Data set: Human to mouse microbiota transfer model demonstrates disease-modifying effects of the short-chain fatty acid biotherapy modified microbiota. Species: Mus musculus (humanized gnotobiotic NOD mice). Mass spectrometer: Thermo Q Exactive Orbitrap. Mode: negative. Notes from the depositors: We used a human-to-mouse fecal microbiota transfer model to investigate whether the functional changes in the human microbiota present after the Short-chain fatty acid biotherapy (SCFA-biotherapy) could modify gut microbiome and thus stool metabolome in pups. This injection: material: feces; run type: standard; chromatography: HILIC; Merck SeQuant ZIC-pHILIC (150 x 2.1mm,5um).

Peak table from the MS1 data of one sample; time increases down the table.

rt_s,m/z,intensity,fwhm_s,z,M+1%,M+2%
558,110.9757,1.2e5,12,-,-,-
559,414.8469,5.2e4,14,-,-,-
559,356.0009,2.9e4,149,-,-,-
560,439.8508,3.5e4,19,-,-,-
562,100.9783,3.5e4,67,-,-,-
563,682.7681,2.9e4,39,-,-,-
565,348.8866,3.8e4,39,-,-,-
565,442.8539,2.8e4,9,-,-,-
568,640.7784,4.6e4,50,-,-,-
568,690.7598,3.8e4,69,-,-,-
568,598.7931,3.6e4,39,-,-,-
569,119.0501,9.8e4,17,-,-,-
569,303.0874,4.4e4,33,-,-,-
570,353.8898,3.9e4,3,-,-,-
571,100.9924,3.9e4,25,-,-,-
571,659.7627,3.5e4,23,-,-,-
573,110.9579,1.2e5,13,-,-,-
573,320.9020,4.8e4,49,-,-,-
573,280.9041,3.2e4,15,-,-,-
576,100.9779,3.4e4,17,-,-,-
576,528.8006,3.1e4,42,-,-,-
576,825.7257,3.1e4,25,-,-,-
577,410.8246,6.6e4,122,-,-,-
577,579.8128,3.4e4,36,-,-,-
577,573.7959,3.0e4,26,-,-,-
577,651.7774,2.9e4,24,-,-,-
578,106.0410,7.7e4,6,-,-,-
579,584.7950,4.6e4,12,-,-,-
579,384.8748,2.9e4,9,-,-,-
580,467.8300,6.1e4,50,-,-,-
580,746.7423,3.2e4,33,-,-,-
581,336.8906,6.8e4,37,-,-,-
581,662.7655,4.1e4,24,-,-,-
582,100.9964,4.3e4,8,-,-,-
582,144.0665,2.9e4,40,-,-,-
584,556.8049,7.6e4,48,-,-,-
585,406.8684,3.3e4,17,-,-,-
585,595.7870,3.2e4,10,-,-,-
586,526.8353,3.3e4,7,-,-,-
587,93.0012,3.5e4,19,-,-,-
588,409.8659,4.9e4,33,-,-,-
589,283.9067,3.5e4,17,-,-,-
589,349.8556,3.1e4,16,-,-,-
591,483.9465,6.1e4,218,-,-,-
591,629.7848,4.8e4,27,-,-,-
591,398.3612,3.9e4,21,-,-,-
591,431.8672,3.7e4,13,-,-,-
592,139.0070,6.3e4,166,-,-,-
592,147.0299,5.7e4,17,-,-,-
592,353.8893,3.3e4,4,-,-,-
592,654.7850,2.8e4,8,-,-,-
593,210.0255,5.6e4,18,-,-,-
593,365.3748,3.3e4,26,-,-,-
593,164.0716,3.2e4,23,-,-,-
594,345.0824,5.0e4,10,-,-,-
594,642.8831,4.7e4,15,-,-,-
594,524.8670,3.1e4,9,-,-,-
594,495.8355,3.1e4,56,-,-,-
595,259.0199,8.7e4,14,-,-,-
595,379.9176,6.0e4,17,-,-,-
595,359.9217,5.9e4,16,-,-,-
595,145.0509,5.7e4,8,-,-,-
595,370.9165,4.3e4,9,-,-,-
595,306.9394,3.7e4,16,-,-,-
595,188.9480,3.0e4,7,-,-,-
596,430.9556,1.1e5,14,-,-,-
596,309.9479,8.1e4,8,-,-,-
596,329.9439,7.2e4,11,-,-,-
596,435.9079,7.1e4,16,2,35,-
596,714.4738,4.1e4,9,-,-,-
596,476.8800,3.3e4,14,-,-,-
596,329.8831,3.3e4,13,-,-,-
597,324.9915,1.2e5,14,-,-,-
597,362.9297,1.0e5,15,-,-,-
597,282.0227,9.5e4,13,-,-,-
597,403.0839,7.8e4,10,-,-,-
597,536.9194,6.1e4,16,-,-,-
597,136.0164,4.5e4,16,-,-,-
597,571.8489,3.7e4,13,-,-,-
597,518.8682,3.5e4,14,-,-,-
597,206.9397,3.0e4,14,-,-,-
598,281.0280,1.2e5,12,-,-,-
598,364.9837,1.1e5,11,-,-,-
598,415.9116,1.0e5,14,-,-,-
598,179.0348,1.0e5,14,-,-,-
598,135.0451,4.6e4,18,-,-,-
598,488.8898,4.0e4,13,-,-,-
598,395.8541,3.9e4,22,-,-,-
598,395.0971,3.4e4,7,-,-,-
598,248.9736,3.0e4,10,-,-,-
598,369.8539,2.9e4,22,-,-,-
598,406.8693,2.9e4,19,-,-,-
599,197.0646,1.3e5,15,-,-,-
599,382.9258,8.9e4,14,-,-,-
599,470.9481,7.6e4,14,-,-,-
599,521.8756,4.0e4,16,-,-,-
599,123.9887,3.1e4,158,-,-,-
599,334.9177,3.0e4,8,-,-,-
599,400.8956,3.0e4,15,-,-,-
599,294.8863,2.9e4,35,-,-,-
600,301.0566,7.0e4,14,-,-,-
600,138.0320,6.2e4,11,-,-,-
600,432.8997,6.1e4,8,-,-,-
600,120.0454,3.2e4,86,-,-,-
600,194.0461,3.0e4,10,-,-,-
601,197.0752,1.3e5,5,-,-,-
601,197.0109,1.3e5,7,-,-,-
601,468.8940,7.7e4,17,-,-,-
601,412.9035,6.0e4,19,-,-,-
601,201.1132,5.1e4,9,-,-,-
601,568.8327,4.4e4,17,-,-,-
601,423.8984,4.1e4,10,-,-,-
601,153.0557,4.1e4,16,-,-,-
601,100.9734,3.9e4,65,-,-,-
601,485.8821,3.6e4,11,-,-,-
601,443.8956,3.0e4,14,-,-,-
601,542.8086,2.8e4,19,-,-,-
602,197.0700,9.2e4,13,-,-,-
602,341.8686,8.8e4,60,-,-,-
602,170.9968,8.7e4,180,-,-,-
602,715.7510,3.9e4,11,-,-,-
602,523.9389,3.6e4,109,-,-,-
603,447.8328,6.7e4,33,-,-,-
603,326.9355,5.1e4,17,-,-,-
603,478.8321,4.8e4,40,-,-,-
603,465.8854,4.2e4,18,-,-,-
604,223.7982,3.8e4,14,-,-,-
604,101.0243,3.3e4,47,-,-,-
605,283.9067,4.2e4,10,-,-,-
605,682.7672,3.6e4,17,-,-,-
605,665.7770,3.5e4,16,-,-,-
605,398.3609,3.1e4,25,-,-,-
606,573.7965,3.3e4,20,-,-,-
607,473.8591,3.3e4,18,-,-,-
607,1030.6388,3.3e4,55,-,-,-
608,372.8591,8.7e4,14,-,-,-
608,526.8340,3.1e4,18,-,-,-
608,693.7648,3.0e4,11,-,-,-
609,333.8847,6.0e4,40,-,-,-
609,227.0925,3.0e4,22,-,-,-
609,523.8186,7.5e4,54,-,-,-
609,109.0407,4.2e4,10,-,-,-
609,431.8678,3.8e4,14,-,-,-
609,520.8127,3.7e4,34,-,-,-
609,345.8793,3.1e4,17,-,-,-
609,735.7485,2.9e4,20,-,-,-
610,478.8280,5.7e4,11,-,-,-
610,559.8136,5.3e4,9,-,-,-
610,654.7842,3.2e4,13,-,-,-
610,746.7418,2.9e4,10,-,-,-
611,501.8183,2.9e4,18,-,-,-
612,100.9784,3.5e4,10,-,-,-
612,481.8418,3.0e4,42,-,-,-
612,365.8747,2.9e4,16,-,-,-
613,545.8131,4.5e4,25,-,-,-
613,186.9722,2.9e4,86,-,-,-
614,598.7943,3.4e4,10,-,-,-
615,587.8003,3.2e4,8,-,-,-
616,170.0540,3.1e4,20,-,-,-
616,617.7748,2.9e4,14,-,-,-
618,752.7351,3.9e4,28,-,-,-
619,356.9040,1.2e5,341,-,-,-
619,424.4241,3.8e4,14,-,-,-
620,130.0975,6.4e4,12,-,-,-
620,447.9797,6.1e4,15,-,-,-
620,653.3430,3.0e4,12,-,-,-
621,130.0748,3.8e4,8,-,-,-
621,765.8708,3.2e4,9,-,-,-
622,593.9356,5.4e4,15,-,-,-
622,391.4381,4.8e4,10,-,-,-
622,368.4334,3.0e4,10,-,-,-
623,215.0649,9.1e4,13,-,-,-
623,421.4155,5.6e4,19,-,-,-
623,441.9629,5.0e4,13,-,-,-
623,474.3974,4.6e4,17,-,-,-
623,481.9554,4.2e4,16,-,-,-
623,444.4206,3.7e4,9,-,-,-
623,188.0460,3.4e4,17,-,-,-
623,871.8338,3.2e4,5,-,-,-
623,413.4305,3.1e4,17,-,-,-
623,686.3243,3.1e4,9,-,-,-
623,375.9911,2.9e4,16,-,-,-
624,553.9438,1.0e5,15,-,-,-
624,487.9725,8.2e4,13,-,-,-
624,547.9274,6.0e4,15,-,-,-
624,659.9081,5.3e4,12,-,-,-
624,653.8923,4.3e4,10,-,-,-
624,858.6993,4.0e4,79,-,-,-
624,152.0434,3.9e4,19,-,-,-
624,587.9203,3.6e4,10,-,-,-
624,341.1751,3.5e4,12,-,-,-
624,441.4119,3.4e4,13,-,-,-
624,438.4044,3.1e4,15,-,-,-
625,130.0697,5.2e4,9,-,-,-
625,130.1005,5.0e4,11,-,-,-
625,100.9779,4.6e4,38,-,-,-
625,100.9957,3.6e4,19,-,-,-
625,131.0846,3.1e4,9,-,-,-
625,99.0450,2.9e4,22,-,-,-
626,106.0410,1.1e5,4,-,-,-
